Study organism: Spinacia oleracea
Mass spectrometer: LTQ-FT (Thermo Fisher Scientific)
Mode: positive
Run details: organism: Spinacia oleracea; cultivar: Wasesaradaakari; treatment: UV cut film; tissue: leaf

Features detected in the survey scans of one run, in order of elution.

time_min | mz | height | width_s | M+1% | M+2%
0.29 | 810.416 | 4.8e5 | 10 | 79 | -
1.64 | 810.416 | 4.2e5 | 10 | 88 | -
2.58 | 810.416 | 3.6e5 | 17 | 91 | -
4.69 | 609.281 | 6.0e5 | 10 | - | -
4.69 | 810.415 | 3.8e5 | 10 | 82 | -
4.69 | 1102.705 | 5.5e4 | 10 | 34 | 9
6.23 | 148.060 | 3.0e4 | 7 | - | -
6.42 | 325.113 | 7.0e5 | 10 | 10 | 2
6.54 | 417.161 | 1.7e5 | 16 | - | -
6.54 | 502.598 | 3.3e4 | 12 | - | -
6.54 | 434.187 | 3.0e4 | 5 | - | -
6.57 | 691.027 | 1.2e5 | 9 | - | -
6.57 | 614.251 | 1.1e5 | 7 | - | -
6.57 | 789.744 | 1.0e5 | 10 | - | -
6.57 | 552.826 | 9.3e4 | 12 | - | -
6.57 | 394.879 | 8.1e4 | 9 | - | -
6.57 | 425.253 | 7.6e4 | 9 | - | -
6.57 | 502.570 | 7.5e4 | 12 | - | -
6.57 | 460.692 | 7.1e4 | 9 | - | -
6.57 | 883.557 | 7.0e4 | 8 | - | -
6.57 | 368.554 | 5.9e4 | 7 | - | -
6.60 | 352.244 | 2.2e6 | 8 | 15 | -
6.60 | 469.324 | 2.0e6 | 8 | 22 | -
6.60 | 586.403 | 1.3e6 | 8 | 27 | -
6.60 | 235.165 | 9.6e5 | 7 | 12 | -
6.60 | 614.262 | 1.5e5 | 12 | - | -
6.60 | 691.042 | 1.4e5 | 12 | - | -
6.60 | 552.835 | 1.1e5 | 10 | - | -
6.60 | 766.477 | 1.0e5 | 7 | - | -
6.60 | 921.379 | 9.0e4 | 14 | - | -
6.60 | 502.579 | 8.6e4 | 12 | - | -
6.60 | 1105.637 | 7.5e4 | 14 | - | -
6.60 | 649.399 | 6.8e4 | 7 | - | -
6.60 | 425.261 | 6.2e4 | 10 | - | -
6.60 | 703.461 | 4.8e4 | 8 | - | -
6.60 | 368.560 | 3.2e4 | 14 | - | -
6.63 | 703.482 | 5.6e5 | 8 | 35 | -
6.63 | 820.561 | 2.8e5 | 7 | - | -
6.63 | 691.052 | 1.4e5 | 9 | - | -
6.63 | 507.280 | 1.3e5 | 8 | - | -
6.63 | 789.772 | 1.3e5 | 12 | - | -
6.63 | 614.272 | 1.2e5 | 9 | - | -
6.63 | 552.842 | 1.1e5 | 5 | - | -
6.63 | 937.639 | 1.0e5 | 7 | - | -
6.63 | 1105.664 | 9.3e4 | 10 | - | -
6.63 | 921.395 | 9.0e4 | 8 | - | -
6.63 | 502.584 | 9.0e4 | 9 | - | -
6.63 | 394.891 | 8.3e4 | 14 | - | -
6.63 | 1382.062 | 8.1e4 | 14 | - | -
6.63 | 425.267 | 7.8e4 | 8 | - | -
6.63 | 394.886 | 7.2e4 | 10 | - | -
6.63 | 460.705 | 7.0e4 | 10 | - | -
6.63 | 833.315 | 6.9e4 | 10 | - | -
6.63 | 614.287 | 6.6e4 | 9 | - | -
6.63 | 368.566 | 6.1e4 | 16 | - | -
6.63 | 691.034 | 4.7e4 | 23 | - | -
6.63 | 394.899 | 4.2e4 | 9 | - | -
6.63 | 325.204 | 3.8e4 | 10 | - | -
6.63 | 327.692 | 3.8e4 | 10 | - | -
6.63 | 425.275 | 3.3e4 | 9 | - | -
6.63 | 390.200 | 3.1e4 | 9 | - | -
6.65 | 624.359 | 4.9e4 | 7 | - | -
6.65 | 871.271 | 3.7e4 | 12 | - | -
6.68 | 455.116 | 1.1e5 | 18 | 17 | -
6.68 | 552.849 | 5.5e4 | 20 | - | -
6.68 | 502.591 | 3.6e4 | 23 | - | -
6.68 | 273.121 | 3.0e4 | 10 | - | -
6.78 | 810.416 | 7.2e4 | 16 | 89 | -
6.81 | 353.085 | 3.2e4 | 11 | - | -
6.84 | 233.150 | 4.0e4 | 8 | - | -
6.84 | 430.192 | 3.5e4 | 8 | - | -
6.84 | 789.756 | 2.9e4 | 7 | - | -
6.86 | 293.063 | 1.2e5 | 8 | - | -
6.86 | 427.095 | 8.7e4 | 8 | - | -
6.86 | 552.823 | 5.4e4 | 10 | - | -
6.86 | 921.363 | 3.8e4 | 17 | - | -
6.86 | 460.685 | 3.6e4 | 14 | - | -
6.89 | 370.171 | 5.1e5 | 6 | 9 | -
6.89 | 231.134 | 3.0e5 | 6 | 13 | -
6.89 | 547.164 | 1.1e5 | 6 | - | -
6.89 | 509.208 | 9.5e4 | 6 | - | -
6.89 | 371.174 | 7.4e4 | 5 | - | -
6.89 | 691.023 | 6.3e4 | 10 | - | -
6.89 | 614.245 | 6.0e4 | 10 | - | -
6.89 | 394.877 | 4.6e4 | 10 | - | -
6.89 | 552.818 | 4.4e4 | 12 | - | -
6.89 | 691.012 | 4.2e4 | 12 | - | -
6.89 | 1382.012 | 3.8e4 | 15 | - | -
6.89 | 1105.619 | 3.8e4 | 12 | - | -
6.89 | 400.182 | 3.8e4 | 6 | - | -
6.89 | 502.566 | 3.7e4 | 12 | - | -
6.92 | 635.180 | 7.4e4 | 7 | - | -
6.92 | 255.108 | 6.7e4 | 8 | - | -
6.92 | 460.689 | 3.5e4 | 12 | - | -
6.94 | 458.187 | 5.3e5 | 7 | 19 | -
6.94 | 800.304 | 1.5e5 | 5 | 33 | -
6.94 | 723.196 | 1.4e5 | 9 | 28 | -
6.94 | 1142.422 | 6.5e4 | 5 | - | -
6.94 | 1065.314 | 5.2e4 | 7 | 44 | -
6.97 | 235.181 | 3.1e4 | 19 | - | -
